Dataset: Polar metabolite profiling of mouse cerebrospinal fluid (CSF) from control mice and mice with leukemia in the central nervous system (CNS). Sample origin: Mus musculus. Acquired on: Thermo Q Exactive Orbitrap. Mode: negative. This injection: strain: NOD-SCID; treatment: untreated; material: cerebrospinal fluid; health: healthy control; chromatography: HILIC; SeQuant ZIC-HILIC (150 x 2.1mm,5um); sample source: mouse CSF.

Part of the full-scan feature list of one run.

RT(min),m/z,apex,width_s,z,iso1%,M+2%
0.33,135.030,1.1e7,25,-,-,-
0.33,105.019,1.1e7,19,-,-,-
0.63,105.019,1.1e7,13,-,-,-
0.73,94.981,5.4e6,77,-,-,-
0.75,105.019,1.1e7,19,-,-,-
0.95,135.030,1.1e7,16,-,-,-
1.38,105.019,9.1e6,10,-,-,-
1.68,105.019,8.4e6,10,-,-,-
1.73,311.169,2.1e7,13,1,19,-
1.73,120.067,5.5e6,13,-,-,-
1.73,309.174,5.2e6,15,-,-,-
1.76,298.943,1.1e8,8,1,4,4
1.78,297.153,3.2e7,12,1,18,6
1.78,265.148,2.2e7,12,1,14,5
1.78,689.156,1.1e7,11,-,-,-
1.79,721.160,1.2e7,11,1,34,-
1.79,735.176,7.2e6,11,1,38,-
1.81,374.246,7.6e6,19,1,28,-
1.81,424.991,8.2e7,13,-,-,-
1.81,228.014,1.3e7,13,-,-,-
1.81,382.006,1.0e7,12,1,12,-
1.81,265.029,9.4e6,12,1,12,-
1.81,351.980,7.8e6,13,-,-,-
1.81,347.035,7.7e6,10,1,15,-
1.81,422.974,6.7e6,9,-,-,-
1.81,94.981,5.7e6,13,-,-,-
1.81,243.016,5.5e6,11,-,-,-
1.81,378.987,5.4e6,12,-,-,-
1.81,94.114,5.1e6,6,-,-,-
1.81,420.034,5.1e6,13,-,-,-
1.83,422.967,5.5e6,14,-,-,-
1.84,153.997,1.7e8,14,1,7,-
1.84,847.006,1.5e8,13,1,37,25
1.84,152.989,7.0e6,16,-,-,-
1.86,333.014,7.9e7,13,1,16,12
1.86,350.976,5.6e7,13,-,-,-
1.86,425.995,1.4e7,13,1,17,-
1.86,349.009,8.7e6,13,1,26,-
1.87,422.997,9.9e8,13,1,19,-
1.87,379.007,7.5e8,13,1,17,8
1.87,226.018,3.1e8,13,1,9,1
1.87,242.013,5.3e7,13,-,-,-
1.87,306.986,4.6e7,13,1,12,-
1.87,454.969,1.3e7,12,1,18,-
1.87,332.006,1.1e7,12,-,-,-
1.87,364.986,1.1e7,13,1,13,13
1.87,293.176,9.7e6,11,1,17,-
1.87,155.993,8.7e6,14,-,-,-
1.87,274.003,6.8e6,7,-,-,-
1.87,352.972,5.5e6,12,-,-,-
1.87,408.982,5.1e6,11,-,-,-
1.96,547.963,4.3e7,13,1,24,37
2.00,157.124,3.7e7,10,1,9,-
2.00,171.139,6.0e6,13,-,-,-
2.08,143.108,1.3e7,10,1,8,-
2.10,341.282,5.9e6,10,1,23,-
2.10,214.018,1.6e7,8,1,9,5
2.10,161.036,1.6e7,8,-,-,-
2.10,258.008,8.6e6,5,1,10,5
2.10,184.020,7.6e6,8,-,-,-
2.10,168.984,6.4e6,8,-,-,-
2.10,242.176,5.1e6,5,1,14,-
2.16,129.092,1.3e7,6,1,7,-
2.16,207.059,1.1e7,8,1,9,-
2.16,348.103,1.1e7,5,1,17,3
2.16,171.103,1.0e7,8,1,10,-
2.16,153.023,6.2e6,5,-,-,-
2.18,115.077,6.6e6,5,1,7,-
2.21,121.041,7.8e6,6,-,-,-
2.24,120.067,6.3e6,19,-,-,-
2.26,475.111,6.7e6,24,-,-,-
2.32,237.052,1.9e7,29,1,13,-
2.32,153.023,1.2e7,11,1,4,-
2.32,135.030,8.8e6,53,-,-,-
2.32,120.067,6.0e6,11,-,-,-
2.42,105.019,8.9e6,61,1,4,-
2.48,135.056,1.7e8,34,1,8,-
2.48,165.067,1.8e7,30,-,-,-
2.48,147.056,6.5e6,14,-,-,-
2.50,149.036,9.3e6,29,-,-,-
2.53,121.041,1.4e7,26,-,-,-
2.53,461.042,1.0e7,27,-,-,-
2.66,94.981,5.4e6,53,-,-,-
2.69,120.067,5.3e6,6,-,-,-
2.72,150.002,1.6e7,77,-,-,-
2.72,122.007,1.2e7,67,1,6,-
2.72,83.014,7.3e6,11,1,4,-
2.72,138.020,5.2e6,30,-,-,-
2.88,193.008,5.1e7,83,1,9,-
2.88,120.999,3.1e7,40,-,-,-
2.88,164.989,6.4e6,78,-,-,-
2.88,147.020,5.9e6,78,-,-,-
2.88,94.981,5.2e6,18,-,-,-
2.88,170.001,5.1e6,14,-,-,-
2.90,178.992,1.7e8,78,1,8,4
2.90,148.994,9.8e7,81,1,7,5
2.90,222.982,6.2e7,62,1,9,-
2.90,446.972,6.0e7,57,1,18,8
2.98,100.040,6.0e6,6,1,5,-
3.04,227.020,8.2e6,14,-,-,-
3.04,121.041,7.6e6,18,-,-,-
3.14,121.030,1.2e7,18,-,-,-
3.22,197.987,3.8e7,22,1,8,1
3.22,162.903,7.5e6,11,-,-,-
3.36,152.989,1.5e7,10,-,-,-
3.36,154.963,9.0e6,10,-,-,-
3.38,89.024,8.1e6,6,-,-,-
3.40,381.970,2.3e7,24,-,-,-
3.44,120.999,2.7e7,24,-,-,-
3.44,135.030,1.5e7,13,1,4,-
3.44,117.019,6.8e6,13,-,-,-
3.46,166.999,6.7e6,19,-,-,-
3.49,458.910,6.2e7,32,1,17,17
3.49,110.991,6.3e6,11,-,-,-
3.54,124.991,1.1e7,8,-,-,-
3.54,170.010,1.1e7,16,-,-,-
3.57,120.067,5.4e6,24,-,-,-
3.59,410.961,2.8e7,16,-,-,-
3.60,120.999,2.3e7,16,-,-,-
3.60,365.976,2.2e7,27,1,13,10
3.62,126.968,1.1e7,14,-,-,-
3.62,122.007,8.1e6,8,-,-,-
3.65,123.056,5.4e6,46,-,-,-
3.67,428.933,5.3e7,36,-,-,-
3.67,520.964,1.3e7,14,1,23,-
3.70,426.938,4.1e8,36,1,16,-
3.70,338.958,1.7e7,38,-,-,-
3.70,429.936,8.2e6,36,1,13,-
3.72,292.965,2.0e7,48,-,-,-
3.73,185.965,6.1e6,54,-,-,-
3.78,130.023,8.2e6,13,-,-,-
3.81,129.019,1.5e8,13,-,-,-
3.81,111.009,1.9e7,14,1,5,-
3.81,101.024,1.7e7,11,-,-,-
3.81,124.994,7.0e6,16,-,-,-
3.81,73.030,6.0e6,13,-,-,-
3.83,99.009,1.7e7,8,-,-,-
3.86,110.991,2.3e7,17,-,-,-
3.89,822.914,1.2e7,55,-,-,-
3.89,382.948,9.6e6,46,-,-,-
3.89,186.957,8.5e6,48,-,-,-
3.89,153.992,7.3e6,11,-,-,-
3.91,184.961,8.5e7,65,-,-,-
3.91,154.963,3.7e7,67,-,-,-
3.91,228.951,2.1e7,14,-,-,-
3.94,117.019,9.6e6,14,-,-,-
4.02,126.968,1.6e7,52,-,-,-
4.02,139.989,1.4e7,13,-,-,-
4.04,122.991,4.9e7,19,-,-,-
4.04,110.991,3.7e7,6,-,-,-
4.12,110.991,3.5e7,5,-,-,-
4.12,138.020,1.5e7,22,-,-,-
4.15,153.992,9.6e6,14,-,-,-
4.18,122.991,6.1e7,13,-,-,-
4.18,124.994,1.3e7,22,-,-,-
4.20,153.992,9.7e6,17,-,-,-
4.23,138.020,2.1e7,13,-,-,-
4.26,135.986,8.6e6,105,-,-,-
4.28,153.993,9.0e6,11,-,-,-
4.33,107.991,1.7e7,130,-,-,-
4.36,229.959,7.7e6,82,-,-,-
4.49,110.991,4.9e7,24,-,-,-
4.49,164.018,5.3e6,67,-,-,-
4.52,153.992,1.0e7,9,-,-,-
4.52,353.975,5.6e6,14,-,-,-
4.55,152.989,2.3e8,119,-,-,-
4.55,122.991,6.4e7,24,-,-,-
4.55,257.963,8.3e6,89,-,-,-
4.55,211.025,7.4e6,13,-,-,-
4.55,244.973,7.4e6,104,-,-,-
4.57,274.980,9.2e6,65,-,-,-
4.60,215.995,8.2e6,103,-,-,-
4.60,275.973,5.7e6,38,-,-,-
4.62,110.991,4.3e7,8,-,-,-
4.62,153.992,1.0e7,8,-,-,-
4.62,123.994,5.2e6,57,-,-,-
4.68,261.996,8.3e6,57,-,-,-
4.68,87.996,6.0e6,33,-,-,-
4.70,199.010,1.6e7,109,-,-,-
4.73,154.985,1.2e7,113,-,-,-
4.73,153.993,1.0e7,14,-,-,-
4.76,138.986,3.9e8,111,-,-,-
4.76,259.977,2.7e8,107,-,-,-
4.76,303.975,5.3e7,106,-,-,-
4.76,231.983,2.6e7,103,-,-,-
4.76,257.996,2.0e7,104,-,-,-
4.76,172.023,1.1e7,67,-,-,-
4.76,217.987,7.6e6,101,-,-,-
4.76,201.992,5.5e6,109,-,-,-
4.78,277.975,7.0e6,44,-,-,-
4.78,122.991,6.9e7,68,-,-,-
4.78,260.987,2.7e7,105,-,-,-
4.78,140.982,2.0e7,105,-,-,-
4.78,304.978,7.7e6,103,-,-,-
4.81,139.989,2.6e7,48,-,-,-
4.81,257.967,2.2e7,108,-,-,-
4.81,129.019,5.5e6,22,-,-,-
4.84,197.987,1.8e8,114,-,-,-
4.84,205.987,1.2e7,113,-,-,-
4.84,197.481,1.1e7,32,-,-,-
4.84,216.979,7.0e6,100,-,-,-
4.86,169.992,1.7e8,113,-,-,-
4.86,352.971,3.1e7,106,-,-,-
4.86,231.990,2.6e7,107,-,-,-
4.89,196.979,7.2e7,94,-,-,-
4.91,232.974,1.9e7,108,-,-,-
4.94,138.020,2.6e7,40,-,-,-
4.94,139.989,2.6e7,13,-,-,-
4.94,305.970,5.3e6,50,-,-,-
4.97,204.979,6.6e6,111,-,-,-
4.99,153.992,1.1e7,16,-,-,-
5.02,351.979,4.6e7,106,-,-,-
5.02,394.754,5.5e6,4,-,-,-
5.05,257.982,3.1e9,109,1,14,10
5.05,229.987,3.1e8,107,1,11,-
5.05,275.980,6.6e7,109,-,-,-
5.05,200.018,2.5e7,111,-,-,-
5.05,227.005,1.9e7,103,-,-,-
5.05,153.992,1.3e7,14,-,-,-
5.05,245.982,5.7e6,14,-,-,-
5.07,153.992,1.2e7,13,-,-,-
5.07,233.982,1.1e7,84,-,-,-
5.07,203.995,8.2e6,105,-,-,-
5.10,306.967,5.7e6,13,-,-,-
5.13,273.976,5.7e7,106,-,-,-
5.13,242.982,1.9e7,103,-,-,-
5.13,352.981,6.7e6,10,-,-,-
5.18,171.015,6.2e6,67,-,-,-
5.18,162.002,5.5e6,46,-,-,-
5.21,261.980,2.7e7,109,-,-,-
5.21,151.981,7.7e6,84,-,-,-
5.21,228.979,6.2e6,6,-,-,-
5.21,306.967,5.4e6,7,-,-,-
5.23,307.989,8.8e7,113,-,-,-
5.23,155.993,2.6e7,114,-,-,-
5.26,139.989,2.3e7,11,-,-,-
5.26,308.991,1.0e7,105,1,6,-
5.28,394.987,1.7e7,59,-,-,-
5.28,257.993,1.4e7,59,-,-,-
5.28,153.993,1.0e7,14,-,-,-
5.34,398.956,7.9e6,62,-,-,-
5.36,110.991,4.8e7,13,-,-,-
5.36,199.983,9.9e6,109,-,-,-
5.36,171.988,9.2e6,100,-,-,-
5.36,185.969,6.4e6,124,-,-,-
5.39,213.992,1.9e7,111,-,-,-
5.39,170.995,1.2e7,106,-,-,-
5.42,350.976,3.1e8,110,-,-,-
5.42,398.968,7.0e6,63,-,-,-
5.44,394.939,3.0e7,119,-,-,-
5.44,147.030,1.4e7,16,-,-,-
5.44,153.992,9.6e6,14,-,-,-
5.47,394.993,2.8e7,108,-,-,-
5.47,174.984,1.1e7,35,-,-,-
5.47,153.993,7.8e6,13,-,-,-
5.50,197.977,9.2e6,19,-,-,-
5.50,230.981,9.1e6,19,-,-,-
5.50,98.743,7.3e6,106,-,-,-
5.50,151.981,6.4e6,22,-,-,-
5.50,261.973,5.9e6,10,-,-,-
5.52,138.020,2.8e7,35,-,-,-
5.55,397.964,5.8e7,110,-,-,-
5.55,260.993,4.0e7,105,-,-,-
5.55,394.931,1.1e7,101,-,-,-
5.55,309.985,1.0e7,84,-,-,-
5.55,394.924,6.3e6,70,-,-,-
5.58,394.966,4.0e9,119,-,-,-
5.58,308.981,6.2e7,108,-,-,-
5.58,110.991,4.5e7,10,-,-,-
5.58,260.981,3.6e7,107,-,-,-
5.58,155.000,3.5e7,113,-,-,-
5.58,106.996,1.1e7,120,-,-,-
5.63,395.968,6.5e8,119,-,-,-
5.63,793.942,5.6e7,84,1,35,-
5.63,276.988,3.5e7,88,-,-,-
5.63,262.989,6.0e6,27,-,-,-
5.63,306.967,5.1e6,19,-,-,-
5.65,396.960,3.3e8,119,-,-,-
5.65,790.942,8.0e8,84,1,35,23
5.65,87.885,3.2e7,78,-,-,-
5.65,138.020,2.9e7,8,-,-,-
5.65,87.883,1.8e7,84,-,-,-
5.65,123.999,1.0e7,106,-,-,-
5.65,87.996,9.4e6,62,-,-,-
5.65,795.940,6.3e6,30,-,-,-
5.68,306.986,6.9e8,111,-,-,-
5.68,153.997,5.5e8,114,-,-,-
5.68,394.944,2.7e7,107,-,-,-
5.68,321.985,1.1e7,76,-,-,-
5.68,277.996,1.1e7,62,-,-,-
5.68,301.011,1.1e7,101,1,13,-
5.71,198.990,1.4e7,114,-,-,-
5.73,228.013,2.9e7,13,1,16,-
5.73,293.052,1.3e7,11,-,-,-
5.73,272.002,1.2e7,17,-,-,-
5.73,269.039,1.1e7,33,-,-,-
5.73,142.015,5.9e6,6,-,-,-
5.73,198.015,5.8e6,8,-,-,-
5.75,305.052,7.9e6,89,-,-,-
5.76,306.971,5.2e6,6,-,-,-
5.84,89.025,9.3e7,6,-,-,-
5.84,135.030,1.9e7,13,-,-,-
5.89,105.019,1.9e7,16,-,-,-
5.92,89.024,1.3e8,25,-,-,-
5.92,135.030,2.0e7,19,-,-,-
5.95,137.105,7.6e6,19,-,-,-
5.97,129.019,7.2e6,16,-,-,-
6.07,363.997,6.9e6,43,-,-,-
6.08,759.973,5.2e6,49,-,-,-
6.10,758.971,1.3e7,51,-,-,-
6.21,129.019,8.7e6,29,-,-,-
6.24,362.993,4.7e7,42,-,-,-
6.24,275.013,3.2e7,51,-,-,-
6.37,169.992,1.0e7,11,-,-,-
6.39,145.014,9.2e6,64,-,-,-
6.47,89.024,1.7e8,16,-,-,-
6.47,101.024,5.1e6,44,-,-,-
6.50,90.028,5.9e6,32,-,-,-
6.53,135.030,2.1e7,11,-,-,-
6.58,187.042,3.4e7,22,-,-,-
6.58,261.042,8.7e6,30,-,-,-
6.58,186.046,8.0e6,22,-,-,-
6.74,135.030,1.9e7,17,-,-,-
6.77,177.041,5.3e6,78,-,-,-
6.82,89.025,8.7e7,11,-,-,-
7.08,135.030,1.8e7,43,-,-,-
7.11,163.025,1.6e7,29,-,-,-
7.11,129.019,1.2e7,21,-,-,-
7.14,111.009,1.1e7,21,-,-,-
7.16,307.048,6.3e6,10,-,-,-
7.19,335.043,3.4e7,6,1,11,-
7.19,163.025,3.0e7,6,1,6,-
7.19,75.009,3.0e7,8,-,-,-
7.19,334.047,7.8e6,6,-,-,-
7.21,323.062,9.6e6,6,1,13,-
7.22,173.009,1.6e8,22,1,6,1
7.22,128.035,2.1e7,10,1,5,-
7.22,129.019,1.4e7,6,-,-,-
7.22,291.053,1.0e7,5,1,11,-
7.22,377.037,7.1e6,4,1,12,-
7.22,301.057,7.0e6,6,1,11,5
7.22,120.999,6.8e6,8,-,-,-
7.22,730.993,5.5e6,5,-,-,-
7.23,364.992,6.7e8,6,1,16,9
7.23,321.001,2.1e7,6,1,13,8
7.23,363.039,9.3e6,15,1,13,-
7.24,89.024,8.6e7,13,-,-,-
7.24,153.997,5.1e7,17,1,7,-
7.24,317.019,2.0e7,5,1,9,4
7.24,235.046,1.9e7,5,1,9,-
7.24,101.024,1.8e7,6,-,-,-
7.24,203.020,1.5e7,14,1,7,-
7.24,247.027,1.2e7,5,1,7,-
7.24,520.964,9.5e6,6,1,18,17
7.24,147.030,9.2e6,111,1,5,-
7.24,274.000,9.1e6,12,1,14,-
7.24,207.051,8.7e6,10,-,-,-
7.24,165.997,8.4e6,8,-,-,-
7.24,336.066,8.1e6,14,-,-,-
7.24,193.035,7.8e6,11,-,-,-
7.24,490.990,6.6e6,4,1,20,9
7.24,331.068,6.4e6,11,1,12,-
7.24,187.025,5.8e6,11,-,-,-
7.27,124.991,2.1e8,6,1,2,5
7.27,159.011,5.4e7,6,1,4,-
7.27,192.052,2.3e7,8,1,6,-
7.27,285.025,1.8e7,6,1,13,-
7.27,217.035,1.5e7,10,1,8,-
7.27,158.014,1.4e7,5,-,-,-
7.27,172.025,1.1e7,8,-,-,-
7.27,289.057,9.5e6,10,-,-,-
7.27,411.025,8.7e6,5,1,14,-
7.27,142.999,8.3e6,10,-,-,-
7.27,203.037,7.2e6,6,-,-,-
7.27,231.051,6.5e6,10,-,-,-
7.27,211.025,6.3e6,10,-,-,-
7.29,335.062,6.3e7,14,-,-,-
7.30,307.067,7.4e6,13,1,15,-
7.30,245.011,6.3e6,5,-,-,-
7.30,333.028,6.0e6,7,1,18,-
7.32,161.009,6.9e7,5,1,5,1
7.32,99.009,3.0e7,10,1,5,-
7.32,331.012,2.1e7,5,1,10,-
7.32,330.016,5.5e6,5,-,-,-
7.35,233.030,1.2e7,10,1,10,-
7.35,263.041,6.5e6,19,-,-,-
7.37,75.009,1.2e8,10,-,-,-
7.37,115.004,6.4e7,11,1,5,1
7.39,361.023,1.7e7,8,1,13,4
7.42,391.033,1.4e7,7,1,14,3
7.42,383.048,8.8e6,8,1,14,-
7.43,191.020,6.4e7,11,1,7,2
7.43,129.019,4.3e7,14,1,5,-
7.43,100.040,5.1e6,84,-,-,-
7.48,105.019,2.8e7,95,-,-,-
7.48,120.067,1.1e7,17,-,-,-
7.48,303.036,6.8e6,15,-,-,-
7.53,275.041,8.2e6,15,-,-,-
7.56,563.108,5.2e6,10,1,32,6
7.59,171.030,8.4e6,22,-,-,-
